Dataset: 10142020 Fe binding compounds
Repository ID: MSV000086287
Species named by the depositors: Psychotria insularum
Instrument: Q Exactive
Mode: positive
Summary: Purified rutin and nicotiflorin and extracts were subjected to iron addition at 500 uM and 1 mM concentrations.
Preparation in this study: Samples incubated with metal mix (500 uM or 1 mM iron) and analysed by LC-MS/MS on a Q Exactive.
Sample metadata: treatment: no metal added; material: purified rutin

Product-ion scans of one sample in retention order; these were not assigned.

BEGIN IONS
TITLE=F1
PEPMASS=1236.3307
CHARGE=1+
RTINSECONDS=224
85.0291 89
129.0547 37
273.0394 125
301.0345 471
303.0503 999
465.1018 46
END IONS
